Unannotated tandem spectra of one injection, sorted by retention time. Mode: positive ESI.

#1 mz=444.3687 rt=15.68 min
m/z | INTENSITY
444.3701 | 101
315.2430 | 40
203.1581 | 1000
185.0430 | 287
149.0980 | 30
139.0981 | 146
121.0340 | 68
85.0641 | 40
71.0691 | 128
57.0271 | 78

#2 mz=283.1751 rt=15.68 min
m/z | INTENSITY
142.0311 | 1000
95.0501 | 40
88.1100 | 371
83.0991 | 33
57.0070 | 42

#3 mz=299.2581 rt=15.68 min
m/z | INTENSITY
282.2570 | 375
281.9270 | 349
240.2460 | 348
216.1670 | 343
123.0070 | 768
109.0200 | 311
102.0820 | 269
97.1200 | 332
95.0180 | 367
86.0940 | 1000
80.9370 | 479
70.9770 | 330
69.0440 | 314
56.9930 | 716

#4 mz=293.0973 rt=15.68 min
m/z | INTENSITY
275.2050 | 91
257.1850 | 123
197.2400 | 89
193.1191 | 85
149.0421 | 213
122.9741 | 1000
121.0950 | 98
109.1340 | 121
101.0711 | 489
95.0660 | 138
81.0890 | 105
71.0450 | 94
68.9560 | 81
57.0060 | 94

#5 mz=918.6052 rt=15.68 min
m/z | INTENSITY
918.6000 | 138
637.1390 | 81
607.3180 | 77
606.4970 | 109
585.1360 | 76
520.3930 | 94
518.3721 | 1000
459.7981 | 199
459.3290 | 738
397.2451 | 74
313.2400 | 202
264.9801 | 89
146.9180 | 239
86.1130 | 94

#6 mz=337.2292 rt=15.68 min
m/z | INTENSITY
321.3180 | 178
283.1110 | 1000
265.2381 | 132
135.0940 | 235
121.0991 | 287
109.1320 | 240
97.0730 | 354
95.0800 | 406
83.0971 | 376
81.1140 | 310
69.0360 | 395
66.9981 | 161
56.9481 | 367
54.9600 | 201

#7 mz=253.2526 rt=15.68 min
m/z | INTENSITY
197.1150 | 533
141.0390 | 364
123.0981 | 339
109.0540 | 474
98.9450 | 330
97.0820 | 310
95.0700 | 767
83.0680 | 304
81.0250 | 644
71.0111 | 850
68.9761 | 526
67.0061 | 354
57.0171 | 1000
54.9290 | 341

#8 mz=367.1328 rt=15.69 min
m/z | INTENSITY
198.0721 | 1000
197.0401 | 948
101.0520 | 96

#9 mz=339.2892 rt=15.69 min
m/z | INTENSITY
321.3130 | 255
283.1830 | 1000
135.1751 | 224
121.1070 | 219
109.1260 | 299
97.0581 | 438
95.0540 | 496
83.0741 | 502
81.0350 | 388
71.0161 | 200
69.0070 | 555
66.9881 | 242
56.9931 | 532
54.9720 | 265

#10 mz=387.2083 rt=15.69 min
m/z | INTENSITY
331.2111 | 1000
327.2000 | 47
301.0660 | 84
299.0821 | 49
297.1161 | 50
275.1801 | 525
240.9030 | 49
239.1310 | 42
227.0390 | 221
226.1640 | 46
225.0380 | 119
223.0710 | 98
148.8990 | 63
56.9901 | 49

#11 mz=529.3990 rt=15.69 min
m/z | INTENSITY
512.4440 | 260
471.2810 | 387
359.2340 | 82
291.2880 | 45
185.0730 | 278
184.1090 | 1000
164.9500 | 69
146.9630 | 67
133.0901 | 74
117.0831 | 62
104.1340 | 990
88.9941 | 60
86.0940 | 85
73.0571 | 57

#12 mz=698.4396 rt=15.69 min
m/z | INTENSITY
369.1371 | 62
299.0261 | 79
295.0270 | 63
239.0441 | 121
225.0700 | 105
220.9910 | 73
184.0190 | 1000
167.0610 | 37
149.0130 | 46
86.0430 | 33

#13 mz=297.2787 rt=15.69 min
m/z | INTENSITY
283.0391 | 361
280.9740 | 221
240.9951 | 261
228.9760 | 159
227.0311 | 1000
225.0150 | 346
133.0081 | 227
90.9930 | 291
83.1030 | 263
81.0240 | 267
72.9650 | 293
68.9990 | 238
57.0300 | 272
54.9540 | 246

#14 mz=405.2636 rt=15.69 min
m/z | INTENSITY
371.2610 | 841
370.8990 | 45
315.1050 | 1000
287.0630 | 36
240.9760 | 44
227.1400 | 44
149.9460 | 34
148.9631 | 69
114.1110 | 36
81.0970 | 36
71.0740 | 50
56.9230 | 32

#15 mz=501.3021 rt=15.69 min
m/z | INTENSITY
483.5010 | 201
455.4151 | 175
359.2340 | 392
343.2440 | 1000
315.3140 | 144
313.2180 | 174
299.0960 | 229
243.0290 | 714
230.0020 | 171
187.0471 | 255
186.1521 | 345
185.0370 | 232
184.0610 | 245
97.0750 | 482

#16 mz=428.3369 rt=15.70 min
m/z | INTENSITY
271.0860 | 67
204.1360 | 686
203.1420 | 1000
186.0981 | 149
185.1510 | 276
165.0470 | 47
149.0490 | 53
140.1431 | 179
139.0851 | 335
121.9960 | 67
121.0510 | 165
85.0221 | 100
71.0411 | 251
56.9611 | 137

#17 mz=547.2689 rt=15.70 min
m/z | INTENSITY
529.3781 | 205
185.0331 | 244
184.0710 | 1000
119.1140 | 61
105.1330 | 165
104.1111 | 725
86.1100 | 60

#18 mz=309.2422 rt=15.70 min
m/z | INTENSITY
291.1720 | 164
253.0251 | 199
151.0470 | 104
123.1180 | 265
121.1510 | 190
109.0851 | 164
95.0570 | 170
85.0131 | 126
82.9930 | 115
81.0730 | 126
71.0301 | 122
69.0501 | 200
58.9660 | 1000
56.9281 | 271

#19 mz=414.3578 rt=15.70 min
m/z | INTENSITY
397.2870 | 60
355.3110 | 83
291.1870 | 77
271.1440 | 1000
209.0450 | 156
183.0530 | 58
177.1060 | 81
165.0331 | 498
133.1230 | 333
121.0520 | 481
89.0360 | 394
84.9670 | 434
71.0620 | 193
56.9760 | 96

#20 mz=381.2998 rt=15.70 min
m/z | INTENSITY
365.3200 | 1000
257.1931 | 640
159.1460 | 370
135.0470 | 438
123.1040 | 536
121.0670 | 624
109.1190 | 794
107.1031 | 631
97.1200 | 381
83.0690 | 593
80.9901 | 665
69.0900 | 430
67.0291 | 447
56.9600 | 336

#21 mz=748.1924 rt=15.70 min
m/z | INTENSITY
518.3150 | 249
510.2150 | 119
459.3441 | 134
323.0851 | 186
313.3580 | 99
252.1931 | 974
234.2040 | 128
226.1770 | 302
224.1860 | 147
210.2340 | 216
200.8270 | 111
184.1320 | 1000
133.1030 | 147
89.0490 | 315

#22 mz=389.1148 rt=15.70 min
m/z | INTENSITY
371.1501 | 805
355.9101 | 538
333.1110 | 826
315.3531 | 684
314.9890 | 612
225.1520 | 576
222.9940 | 699
202.1850 | 767
201.8590 | 634
193.2230 | 1000
149.0090 | 811
143.0900 | 602
123.1190 | 804
81.0751 | 723

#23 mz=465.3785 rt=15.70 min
m/z | INTENSITY
429.3661 | 116
405.2921 | 202
365.2950 | 127
356.9631 | 128
301.0651 | 162
298.9290 | 139
282.9700 | 102
225.0950 | 161
184.1070 | 105
177.0820 | 239
133.1611 | 647
89.0370 | 1000
71.0380 | 531
56.9091 | 422

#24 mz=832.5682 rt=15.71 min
m/z | INTENSITY
518.4641 | 750
459.2661 | 864
418.8730 | 204
359.0610 | 354
355.1460 | 1000
299.0660 | 609
284.9870 | 247
238.9150 | 412
224.9780 | 228
221.0241 | 324
184.1781 | 183
149.0540 | 254
104.1290 | 199
73.0070 | 178

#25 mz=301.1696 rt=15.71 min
m/z | INTENSITY
283.1540 | 140
255.1490 | 140
195.0690 | 656
194.0760 | 704
181.1100 | 683
180.0511 | 1000
173.1210 | 93
168.1780 | 48
158.9731 | 56
147.1590 | 49
133.0531 | 93
121.1320 | 62
120.0340 | 49
109.1111 | 58

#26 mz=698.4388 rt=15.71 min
m/z | INTENSITY
370.0260 | 34
369.1380 | 34
300.0511 | 40
299.0320 | 58
296.0930 | 37
295.1260 | 40
240.0250 | 50
239.0370 | 109
226.0150 | 45
225.0451 | 85
221.0510 | 80
185.0891 | 170
184.0480 | 1000
167.0461 | 39

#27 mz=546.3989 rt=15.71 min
m/z | INTENSITY
529.4190 | 200
185.0591 | 242
184.0840 | 1000
119.1520 | 47

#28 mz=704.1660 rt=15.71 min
m/z | INTENSITY
226.1561 | 465
208.0961 | 1000
191.0450 | 265
190.0500 | 199
184.0200 | 167
182.0871 | 961
180.1850 | 60
165.1330 | 96
164.1570 | 200
147.1510 | 193
105.1070 | 50
98.0761 | 55
90.9810 | 56
81.0760 | 107

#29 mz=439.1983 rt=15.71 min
m/z | INTENSITY
379.3021 | 1000
275.1461 | 297
165.0100 | 42
133.0661 | 39
89.0281 | 37

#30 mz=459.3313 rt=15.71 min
m/z | INTENSITY
383.3070 | 752
315.3030 | 1000
313.1790 | 339
300.9861 | 223
241.0910 | 318
239.1460 | 226
227.0700 | 275
225.0710 | 360
167.0500 | 201
161.0230 | 233
160.0600 | 376
159.0560 | 626
148.9960 | 627
146.9680 | 982

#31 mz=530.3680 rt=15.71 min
m/z | INTENSITY
512.4540 | 230
471.3180 | 452
359.2650 | 42
347.3570 | 62
291.3280 | 45
185.0571 | 271
184.0551 | 941
147.0090 | 60
133.0560 | 44
105.0360 | 195
104.1380 | 1000
103.0190 | 36
89.1090 | 46
86.0851 | 96

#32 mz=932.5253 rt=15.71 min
m/z | INTENSITY
791.2661 | 43
728.5300 | 81
581.2850 | 73
519.0140 | 73
518.3671 | 1000
459.1660 | 955
428.7010 | 82
313.2721 | 142
183.9900 | 58
165.1571 | 40
146.9731 | 358
123.1530 | 45
104.1210 | 100
86.1131 | 168

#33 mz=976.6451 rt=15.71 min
m/z | INTENSITY
519.2090 | 146
518.8010 | 70
518.2570 | 1000
469.0520 | 71
460.1260 | 84
459.2480 | 597
431.2020 | 87
364.2931 | 72
200.9290 | 136
184.1810 | 94
146.9040 | 368
123.0910 | 127
104.0631 | 226
86.9661 | 77

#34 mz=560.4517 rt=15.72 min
m/z | INTENSITY
560.4520 | 198
543.3450 | 329
403.2650 | 519
349.3980 | 116
305.2310 | 732
261.2110 | 399
209.0730 | 270
177.1120 | 305
165.0460 | 364
133.1100 | 1000
121.0521 | 323
89.0620 | 963
85.0631 | 247
70.9810 | 206

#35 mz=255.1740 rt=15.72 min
m/z | INTENSITY
237.2080 | 309
199.1050 | 1000
195.0430 | 248
185.1610 | 280
171.1620 | 351
156.9901 | 294
109.0810 | 249
97.0780 | 299
95.0761 | 296
83.0001 | 311
81.1051 | 271
69.0660 | 359
56.9641 | 518
55.0121 | 276

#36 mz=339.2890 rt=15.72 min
m/z | INTENSITY
322.1230 | 457
284.1780 | 1000
283.1660 | 413
213.1230 | 253
177.0240 | 348
149.0351 | 315
121.0720 | 443
110.0821 | 275
97.0290 | 479
95.0720 | 453
84.0231 | 293
69.0210 | 525
66.9810 | 277
56.9071 | 646

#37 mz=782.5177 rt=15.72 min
m/z | INTENSITY
782.5190 | 241
765.6061 | 126
653.3460 | 983
527.1940 | 136
301.0611 | 114
291.2360 | 222
247.2511 | 160
213.0601 | 101
184.0310 | 1000
168.9630 | 174
147.0551 | 88
125.0560 | 189
121.0820 | 78
87.0350 | 84

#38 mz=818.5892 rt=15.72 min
m/z | INTENSITY
519.2980 | 1000
518.3350 | 611
460.2430 | 425
459.1341 | 386
437.3321 | 171
314.1640 | 202
313.2580 | 258
265.0960 | 176
255.1740 | 292
185.1641 | 245
184.1160 | 258
146.9630 | 335
101.9430 | 131
73.0050 | 138

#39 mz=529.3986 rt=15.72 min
m/z | INTENSITY
469.2700 | 434
387.2550 | 305
184.0070 | 1000
133.0220 | 218
111.0760 | 128
104.1040 | 781
102.0860 | 350
97.0890 | 139
89.0410 | 325
86.1090 | 203
85.0590 | 144
83.0010 | 140
71.0410 | 171
69.0230 | 114

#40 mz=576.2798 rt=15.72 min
m/z | INTENSITY
518.4110 | 1000
499.2730 | 73
476.4730 | 85
459.2851 | 809
413.2930 | 70
397.1780 | 88
313.2610 | 116
265.9550 | 65
202.0980 | 67
184.0570 | 165
158.9630 | 193
146.9640 | 196
133.0001 | 58
86.0340 | 78

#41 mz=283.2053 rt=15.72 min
m/z | INTENSITY
142.0401 | 1000
54.9381 | 112

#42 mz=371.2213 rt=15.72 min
m/z | INTENSITY
355.0890 | 314
301.0450 | 205
299.0161 | 156
285.0161 | 1000
268.9450 | 182
148.9550 | 175
146.9341 | 292
129.0571 | 706
111.1060 | 542
101.0741 | 277
91.0581 | 556
73.0321 | 558
71.0920 | 180
56.9261 | 169

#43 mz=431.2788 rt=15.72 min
m/z | INTENSITY
395.3510 | 306
360.9490 | 880
312.8760 | 395
149.0000 | 661
139.0560 | 1000
133.1051 | 686
123.1200 | 402
121.1341 | 373
119.0500 | 522
99.0720 | 546
91.0160 | 387
73.0520 | 422
71.0090 | 474
56.9970 | 309

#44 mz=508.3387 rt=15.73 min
m/z | INTENSITY
491.3480 | 256
466.3650 | 41
185.0470 | 292
184.0530 | 1000
177.0530 | 40
147.0100 | 126
133.0570 | 179
123.9960 | 51
123.0290 | 113
105.0510 | 184
104.0380 | 702
89.0260 | 223
86.0540 | 61
57.0140 | 75

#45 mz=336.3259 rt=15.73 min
m/z | INTENSITY
319.2550 | 1000
280.1570 | 508
151.0930 | 881
135.0830 | 286
133.1060 | 298
123.0820 | 511
121.1401 | 407
95.1040 | 856
89.0041 | 826
85.0831 | 570
81.0690 | 753
68.9540 | 555
67.0060 | 322
56.9251 | 865

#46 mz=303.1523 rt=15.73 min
m/z | INTENSITY
276.1510 | 302
206.0330 | 736
205.0480 | 365
165.9500 | 287
164.9650 | 190
140.0950 | 176
139.1530 | 105
113.0880 | 155
111.1480 | 1000
99.0450 | 74
81.0850 | 91
69.0650 | 539
56.9800 | 76
54.9940 | 83

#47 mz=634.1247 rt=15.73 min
m/z | INTENSITY
551.8720 | 99
509.9720 | 145
426.8200 | 95
383.8820 | 104
291.2451 | 174
184.0570 | 312
177.0860 | 90
174.1610 | 189
156.0010 | 623
133.0330 | 217
130.1681 | 164
113.1330 | 271
95.0900 | 1000
88.9601 | 245

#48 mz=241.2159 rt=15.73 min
m/z | INTENSITY
223.1780 | 406
199.1350 | 220
185.1470 | 797
157.0070 | 1000
135.0940 | 195
129.0680 | 199
109.0860 | 224
97.0790 | 307
95.0821 | 271
83.0260 | 431
81.1020 | 226
69.0301 | 453
57.0131 | 465
55.0400 | 393

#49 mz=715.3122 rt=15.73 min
m/z | INTENSITY
698.5941 | 45
642.1611 | 50
635.2970 | 1000
622.3160 | 803
607.3060 | 663
579.2830 | 477
566.2040 | 51
551.3010 | 69
523.1500 | 65
448.1021 | 231
433.2050 | 275
393.1660 | 46
174.1051 | 521
159.0621 | 499

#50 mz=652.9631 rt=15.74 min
m/z | INTENSITY
584.9031 | 284
553.0270 | 1000
526.0740 | 243
525.7420 | 198
511.0150 | 627
483.9530 | 293
468.9110 | 468
426.7750 | 409
399.8521 | 154
384.9600 | 302
356.7740 | 154
184.0031 | 193
133.1500 | 153
124.9731 | 208

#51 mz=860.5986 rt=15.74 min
m/z | INTENSITY
842.6240 | 286
824.4891 | 153
792.0400 | 151
680.5850 | 157
617.7460 | 236
518.9641 | 343
518.4480 | 1000
459.2740 | 590
429.3680 | 193
315.0731 | 174
184.0960 | 353
149.0880 | 180
146.9901 | 319
95.0641 | 162

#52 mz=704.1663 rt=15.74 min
m/z | INTENSITY
227.1700 | 756
226.1150 | 540
209.1000 | 955
208.1530 | 758
192.0540 | 375
191.0851 | 443
184.1200 | 299
183.8200 | 213
183.1890 | 1000
182.1270 | 829
165.0230 | 440
164.0660 | 155
147.1841 | 113
84.0090 | 99

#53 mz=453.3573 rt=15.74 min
m/z | INTENSITY
453.3630 | 1000
435.3110 | 48
225.1640 | 31
173.0890 | 65
155.1020 | 38
123.0750 | 34
97.0680 | 45
95.0660 | 53
89.0910 | 27
84.9840 | 142
81.0731 | 42
70.9970 | 47
69.0500 | 30
67.0181 | 68

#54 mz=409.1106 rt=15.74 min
m/z | INTENSITY
391.2160 | 333
353.0840 | 200
349.2470 | 229
293.2500 | 151
271.0250 | 799
267.0420 | 166
262.0840 | 126
228.9660 | 1000
121.0480 | 142
109.1121 | 107
100.9911 | 138
95.1080 | 198
81.1071 | 150
56.9870 | 170

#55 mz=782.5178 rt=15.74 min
m/z | INTENSITY
766.5521 | 246
654.3820 | 878
653.7440 | 140
653.3961 | 340
322.9620 | 114
292.2400 | 345
291.1790 | 166
256.9671 | 147
184.9980 | 139
183.9610 | 1000
168.9520 | 252
146.9680 | 108
133.0200 | 175
125.0150 | 360

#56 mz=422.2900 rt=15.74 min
m/z | INTENSITY
362.2270 | 102
239.2740 | 62
229.0990 | 491
202.1420 | 62
148.9770 | 467
133.9970 | 113
133.0760 | 203
127.1011 | 433
113.0990 | 1000
90.0720 | 106
89.0120 | 359
85.0670 | 278
70.9941 | 281
56.8990 | 230

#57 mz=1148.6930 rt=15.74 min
m/z | INTENSITY
601.5460 | 151
513.3370 | 135
473.2090 | 137
459.2151 | 171
439.4881 | 104
401.1940 | 630
313.2111 | 356
279.0211 | 126
273.1230 | 376
255.1181 | 267
201.0981 | 1000
182.9321 | 207
111.0580 | 101
104.0441 | 136

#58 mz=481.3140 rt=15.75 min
m/z | INTENSITY
465.4240 | 448
422.3091 | 721
421.2841 | 113
324.2690 | 225
283.2201 | 581
239.1371 | 89
184.0630 | 331
177.1040 | 350
133.0930 | 1000
104.1330 | 279
89.0480 | 929
85.0900 | 361
71.0991 | 483
56.9901 | 427

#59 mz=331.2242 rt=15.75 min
m/z | INTENSITY
313.2620 | 366
295.1941 | 157
275.0010 | 834
271.1270 | 319
176.9510 | 142
148.9980 | 347
121.0290 | 160
109.1030 | 151
107.9780 | 431
99.0420 | 1000
90.9470 | 164
81.0750 | 130
71.0761 | 153
56.9851 | 256

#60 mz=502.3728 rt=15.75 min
m/z | INTENSITY
485.3840 | 451
443.3141 | 240
361.2880 | 450
359.2151 | 987
291.2050 | 640
247.1890 | 325
209.0990 | 255
177.1210 | 314
165.1100 | 532
133.0211 | 1000
121.0280 | 415
88.9560 | 928
88.1170 | 494
70.9911 | 263

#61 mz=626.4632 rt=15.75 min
m/z | INTENSITY
454.3150 | 89
426.3700 | 1000
366.3961 | 277
326.3100 | 56
298.9410 | 68
295.0730 | 59
241.0851 | 87
240.0621 | 73
239.0090 | 118
227.0970 | 63
225.0570 | 140
223.0490 | 63
221.0621 | 92
123.1361 | 179

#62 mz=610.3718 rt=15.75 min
m/z | INTENSITY
355.0891 | 188
299.0880 | 36
285.0630 | 35
239.0840 | 37
184.1120 | 1000
86.1110 | 41

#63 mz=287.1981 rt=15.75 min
m/z | INTENSITY
269.2430 | 1000
241.2490 | 289
231.0031 | 310
179.9530 | 441
175.0121 | 611
161.0470 | 312
147.1430 | 284
123.0770 | 439
121.1540 | 357
111.1030 | 530
99.0180 | 854
94.9930 | 434
69.0250 | 814
56.9580 | 425

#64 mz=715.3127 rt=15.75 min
m/z | INTENSITY
636.3190 | 928
623.4150 | 684
608.2460 | 881
605.9520 | 871
542.8441 | 511
514.9650 | 572
510.7940 | 864
468.8820 | 547
426.6800 | 837
399.8030 | 627
384.7531 | 1000
184.0550 | 523
174.0701 | 660
89.0260 | 548

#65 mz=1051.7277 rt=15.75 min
m/z | INTENSITY
1033.5890 | 48
965.2690 | 47
921.5511 | 40
722.0291 | 62
721.5400 | 1000
721.1840 | 372
703.4641 | 123
467.3450 | 45
392.1071 | 50
353.1560 | 159
295.1901 | 96
184.2080 | 95
182.8261 | 46
104.1030 | 53

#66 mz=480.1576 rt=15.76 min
m/z | INTENSITY
420.3800 | 382
371.0760 | 89
355.1230 | 398
339.3151 | 111
322.2570 | 145
299.0620 | 837
297.0511 | 273
284.9720 | 93
280.9920 | 138
225.0010 | 139
223.0300 | 1000
167.0660 | 116
148.9230 | 145
104.1010 | 250

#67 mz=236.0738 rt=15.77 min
m/z | INTENSITY
221.1511 | 77
219.0291 | 1000
180.0690 | 474
178.9570 | 173
140.8741 | 480
135.1630 | 135
133.1480 | 181
109.0580 | 107
104.0321 | 151
95.0670 | 480
76.9340 | 90
58.8880 | 92
57.9790 | 162
57.0040 | 512

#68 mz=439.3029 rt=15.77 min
m/z | INTENSITY
381.3231 | 1000
352.1080 | 194
265.2250 | 332
159.0580 | 867
135.0730 | 123
121.1310 | 150
109.0721 | 119
99.0520 | 595
97.1110 | 151
95.0510 | 157
83.1120 | 122
80.9930 | 95
69.0321 | 113
56.9210 | 135

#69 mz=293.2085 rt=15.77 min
m/z | INTENSITY
275.1400 | 179
257.2640 | 114
233.2370 | 78
197.0910 | 168
149.0550 | 230
123.0970 | 1000
121.1290 | 78
109.0451 | 138
101.1350 | 429
94.9851 | 150
81.0201 | 111
70.9840 | 69
69.0261 | 89
57.0160 | 119

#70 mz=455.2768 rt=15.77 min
m/z | INTENSITY
437.3880 | 174
315.0641 | 473
305.1681 | 341
261.0881 | 222
231.1130 | 296
209.1490 | 194
176.9891 | 134
165.0381 | 667
133.1120 | 825
121.0760 | 796
89.0570 | 1000
85.0561 | 338
71.0281 | 399
56.9400 | 221

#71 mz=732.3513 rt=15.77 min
m/z | INTENSITY
236.1300 | 257
217.9970 | 63
210.2310 | 104
184.0000 | 694
162.1820 | 50
146.8880 | 51
136.0001 | 1000
133.1410 | 115
124.0020 | 88
122.9990 | 50
119.0431 | 747
104.0640 | 50
89.0980 | 69
81.0500 | 50

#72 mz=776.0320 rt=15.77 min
m/z | INTENSITY
715.9400 | 702
606.0770 | 351
578.9870 | 511
564.7900 | 162
542.8270 | 402
526.8691 | 249
514.8010 | 533
510.8790 | 1000
483.9210 | 437
468.8271 | 636
441.7820 | 277
426.6901 | 454
400.8050 | 270
384.7730 | 518

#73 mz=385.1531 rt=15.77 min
m/z | INTENSITY
331.2090 | 1000
301.0721 | 160
296.9270 | 127
275.0250 | 584
241.1120 | 214
227.0520 | 557
226.1730 | 96
225.1210 | 334
223.0200 | 226
221.1151 | 121
167.0081 | 106
149.0360 | 140
90.9850 | 158
72.9800 | 102

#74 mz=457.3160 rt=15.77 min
m/z | INTENSITY
439.4440 | 126
397.3231 | 998
299.2390 | 293
263.1240 | 151
181.0350 | 138
165.1090 | 153
159.0230 | 1000
122.9940 | 142
121.0070 | 119
119.0721 | 129
113.0770 | 116
97.1011 | 178
95.1031 | 123
80.9900 | 100

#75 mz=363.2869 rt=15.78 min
m/z | INTENSITY
307.1030 | 185
251.0540 | 1000
202.1091 | 198
195.0961 | 104
149.0170 | 362
143.0271 | 119
133.1181 | 147
123.1370 | 169
95.0550 | 149
89.0490 | 283
85.0411 | 115
81.0770 | 191
71.0340 | 141
56.9891 | 361

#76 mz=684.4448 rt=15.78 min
m/z | INTENSITY
651.4261 | 123
570.6510 | 461
537.5290 | 38
430.2390 | 103
429.2250 | 50
359.9871 | 78
358.9410 | 145
356.2970 | 48
239.1590 | 68
222.1970 | 44
185.0020 | 261
184.1030 | 1000
133.1061 | 37
89.0570 | 51

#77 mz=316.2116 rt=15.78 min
m/z | INTENSITY
316.2080 | 1000
298.3560 | 54
263.2570 | 53
260.1841 | 144
216.1230 | 638
176.0430 | 176
158.9750 | 89
139.0831 | 49
123.1111 | 140
121.1020 | 51
102.0000 | 211
96.9910 | 59
95.0971 | 86
84.9931 | 60

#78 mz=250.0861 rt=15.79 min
m/z | INTENSITY
235.1190 | 37
232.0461 | 1000
221.8810 | 60
204.0090 | 470
203.0551 | 50
194.0840 | 43
177.0421 | 46
161.1830 | 43
146.9831 | 61
119.0391 | 33
104.9891 | 427
101.0431 | 72
95.0040 | 38
56.9760 | 56

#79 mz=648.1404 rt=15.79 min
m/z | INTENSITY
201.0630 | 62
184.0480 | 752
170.0410 | 853
144.1210 | 275
133.1200 | 31
127.0340 | 477
109.1171 | 1000
86.0490 | 32
83.0780 | 132
70.9771 | 34
66.9920 | 65

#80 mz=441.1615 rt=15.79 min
m/z | INTENSITY
381.2990 | 1000
379.2151 | 94
352.1420 | 180
265.2270 | 250
247.2200 | 122
159.0271 | 526
121.0530 | 128
99.1060 | 407
94.9960 | 126
83.0660 | 123
81.0630 | 82
70.9910 | 79
68.9731 | 97
56.9460 | 112

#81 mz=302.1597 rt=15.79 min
m/z | INTENSITY
284.2030 | 335
213.1651 | 458
202.1160 | 399
180.9200 | 199
180.1030 | 202
161.9850 | 240
141.0830 | 242
123.1060 | 480
102.0421 | 1000
96.9810 | 161
94.9510 | 173
85.0981 | 150
69.0070 | 151
57.0331 | 237

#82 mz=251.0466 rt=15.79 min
m/z | INTENSITY
235.1220 | 267
234.0871 | 682
224.0670 | 99
196.0620 | 225
175.9310 | 111
175.0371 | 126
154.0051 | 1000
153.0371 | 220
98.9990 | 85
96.0520 | 415
95.0411 | 676
76.9430 | 91
58.8921 | 387
56.9921 | 275

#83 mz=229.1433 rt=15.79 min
m/z | INTENSITY
211.1300 | 57
173.1250 | 55
151.0600 | 55
115.0840 | 54
114.1310 | 119
109.1360 | 65
107.9990 | 108
100.0860 | 1000
95.0000 | 47
88.0701 | 74
69.0300 | 208
67.0550 | 45
57.0071 | 58
55.0230 | 106

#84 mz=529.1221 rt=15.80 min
m/z | INTENSITY
511.4550 | 129
346.3221 | 32
183.8680 | 1000

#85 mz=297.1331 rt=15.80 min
m/z | INTENSITY
282.9980 | 882
281.0570 | 808
279.2130 | 207
241.0441 | 260
229.0780 | 219
227.0270 | 1000
225.0280 | 558
132.9431 | 401
91.0201 | 434
83.0481 | 273
81.0581 | 357
73.0811 | 341
68.9920 | 208
57.0001 | 378

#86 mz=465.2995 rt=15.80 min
m/z | INTENSITY
405.3321 | 549
362.1060 | 136
357.1000 | 231
300.9610 | 406
299.0480 | 325
283.1331 | 206
227.0910 | 142
225.0311 | 315
223.1010 | 323
177.0460 | 136
133.0470 | 778
89.0671 | 1000
73.0500 | 120
57.0190 | 441

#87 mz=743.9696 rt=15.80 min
m/z | INTENSITY
701.9951 | 314
620.8840 | 1000
578.7141 | 267
547.9740 | 380
538.9000 | 979
511.7760 | 650
510.9350 | 266
496.8321 | 627
483.6841 | 265
454.7740 | 352
427.7020 | 470
412.8160 | 518
193.0561 | 346
184.0811 | 406

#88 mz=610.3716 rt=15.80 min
m/z | INTENSITY
551.3470 | 68
356.0740 | 192
355.0351 | 97
321.8940 | 76
267.9641 | 81
239.0381 | 39
185.1040 | 213
184.0491 | 1000
91.0500 | 37

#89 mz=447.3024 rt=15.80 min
m/z | INTENSITY
391.2210 | 279
361.0590 | 549
360.0040 | 133
359.0150 | 201
335.0850 | 222
166.9270 | 172
165.0060 | 431
149.0121 | 1000
99.0721 | 203
91.0781 | 135
85.1130 | 178
72.9721 | 151
71.0011 | 188
57.0251 | 144

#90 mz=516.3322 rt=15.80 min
m/z | INTENSITY
499.3271 | 412
457.2340 | 207
359.1750 | 1000
305.2931 | 767
261.2340 | 313
209.1430 | 298
177.1010 | 279
165.0090 | 597
133.0480 | 943
121.0340 | 420
102.1121 | 514
89.0490 | 860
85.0451 | 328
71.0230 | 204

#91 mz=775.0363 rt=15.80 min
m/z | INTENSITY
714.9020 | 323
604.9650 | 308
590.9000 | 280
577.9390 | 341
542.0150 | 438
513.7090 | 558
509.9310 | 1000
467.7591 | 287
467.0941 | 276
425.7341 | 306
384.1510 | 211
383.7270 | 254
202.1810 | 225
121.0690 | 225

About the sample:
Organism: Homo sapiens
MS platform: Orbitrap Eclipse
Preparation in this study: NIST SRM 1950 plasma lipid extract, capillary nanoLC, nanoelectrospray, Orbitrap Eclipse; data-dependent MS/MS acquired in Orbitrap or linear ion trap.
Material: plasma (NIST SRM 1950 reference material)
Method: MS/MS in quadrupole linear ion trap
Data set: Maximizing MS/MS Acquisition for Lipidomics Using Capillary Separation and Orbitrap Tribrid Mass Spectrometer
